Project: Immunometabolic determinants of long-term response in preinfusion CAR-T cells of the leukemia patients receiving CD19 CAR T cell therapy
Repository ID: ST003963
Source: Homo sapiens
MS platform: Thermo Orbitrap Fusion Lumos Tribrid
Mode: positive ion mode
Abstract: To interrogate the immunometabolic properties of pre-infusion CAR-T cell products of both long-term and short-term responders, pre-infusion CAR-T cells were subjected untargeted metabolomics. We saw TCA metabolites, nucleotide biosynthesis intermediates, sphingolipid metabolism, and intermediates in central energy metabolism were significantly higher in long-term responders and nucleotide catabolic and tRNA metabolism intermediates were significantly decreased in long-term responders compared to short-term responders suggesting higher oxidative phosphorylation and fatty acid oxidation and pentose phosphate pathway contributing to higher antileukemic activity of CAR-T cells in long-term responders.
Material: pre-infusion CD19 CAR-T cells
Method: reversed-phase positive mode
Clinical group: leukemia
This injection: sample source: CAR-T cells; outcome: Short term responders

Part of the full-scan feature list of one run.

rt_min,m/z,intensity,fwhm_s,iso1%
11.99,218.2112,5.6e5,2,-
11.99,556.8613,5.3e5,4,-
11.99,610.6204,5.3e5,8,-
11.99,624.8501,5.1e5,2,-
11.99,816.5759,5.1e5,8,71
11.99,114.0912,4.9e5,4,-
11.99,866.5893,4.8e5,4,-
11.99,840.5736,4.6e5,5,-
11.99,842.5902,4.4e5,5,-
11.99,744.8521,4.3e5,3,-
11.99,877.6738,4.3e5,4,-
11.99,692.8364,4.2e5,3,-
11.99,857.5145,3.8e5,4,-
11.99,167.1178,3.8e5,2,-
11.99,341.3051,3.7e5,6,-
11.99,1054.5138,3.6e5,2,-
11.99,1067.5019,3.5e5,3,-
11.99,310.9132,3.5e5,3,-
11.99,201.0696,3.3e5,8,-
11.99,676.8654,3.3e5,2,-
11.99,559.5171,3.3e5,12,-
11.99,726.6278,3.2e5,12,-
11.99,902.5773,3.2e5,6,-
11.99,760.8234,3.1e5,3,-
11.99,632.5686,3.0e5,5,-
11.99,844.6091,2.8e5,7,-
11.99,200.2371,2.8e5,2,-
11.99,311.9683,2.8e5,6,-
11.99,422.8825,2.7e5,4,-
11.99,612.1830,2.7e5,19,-
11.99,584.6055,2.5e5,5,-
11.99,589.5187,2.5e5,5,-
11.99,310.1146,2.3e5,5,-
12.00,798.5371,1.2e6,2,-
12.00,822.5616,1.2e6,8,-
12.00,701.5599,1.2e6,2,47
12.00,725.5574,1.2e6,7,58
12.00,799.5685,1.2e6,3,-
12.00,835.6660,1.2e6,2,66
12.00,675.5439,1.2e6,9,43
12.00,822.6927,1.1e6,2,-
12.00,838.8383,1.1e6,2,-
12.00,184.0734,1.1e6,3,-
12.00,770.8503,1.0e6,2,-
12.00,804.5522,9.3e5,3,-
12.00,728.5207,9.2e5,8,-
12.00,730.5382,8.9e5,4,41
12.00,837.6799,8.8e5,3,59
12.00,720.5542,8.7e5,9,-
12.00,496.3398,8.3e5,3,-
12.00,876.5685,8.1e5,5,51
12.00,744.5542,8.1e5,2,29
12.00,818.5914,7.1e5,8,-
12.00,663.4537,6.6e5,2,-
12.00,522.3558,6.6e5,8,-
12.00,718.5746,6.6e5,2,34
12.00,325.1886,6.4e5,3,-
12.00,856.7539,6.3e5,11,-
12.00,156.0421,6.3e5,2,-
12.00,838.6304,6.3e5,2,61
12.00,825.5827,6.2e5,3,-
12.00,796.5847,6.1e5,5,47
12.00,848.5774,6.0e5,8,54
12.00,796.6225,6.0e5,6,68
12.00,830.5669,5.9e5,8,62
12.00,768.5514,5.8e5,3,63
12.00,794.5314,5.8e5,7,52
12.00,807.6355,5.6e5,5,-
12.00,704.5231,5.6e5,9,-
12.00,833.6516,5.5e5,2,-
12.00,718.5386,5.5e5,9,53
12.00,852.7293,5.4e5,9,-
12.00,772.5849,5.3e5,14,-
12.00,768.5884,5.2e5,3,-
12.00,150.1026,5.1e5,4,-
12.00,770.5675,4.9e5,8,-
12.00,858.7678,4.7e5,12,-
12.00,849.5417,4.6e5,5,-
12.00,857.5858,4.3e5,11,60
12.00,136.0868,4.2e5,5,-
12.00,138.1025,4.1e5,3,-
12.00,772.6202,4.0e5,9,-
12.00,850.5947,3.9e5,10,-
12.00,826.7236,3.7e5,4,-
12.00,794.5685,3.7e5,5,61
12.00,231.1354,3.7e5,4,-
12.00,798.7013,3.6e5,11,-
12.00,204.1243,3.5e5,3,-
12.00,773.6244,3.5e5,12,-
12.00,720.5899,3.5e5,8,-
12.00,216.1243,3.4e5,5,-
12.00,770.5086,3.4e5,4,-
12.00,771.6106,3.3e5,12,-
12.00,822.5241,3.1e5,5,-
12.00,766.5367,3.0e5,13,-
12.00,740.5219,2.9e5,12,-
12.00,697.5264,2.8e5,8,-
12.00,794.6111,2.7e5,10,-
12.00,153.1023,2.6e5,4,-
12.00,742.5373,2.3e5,10,-
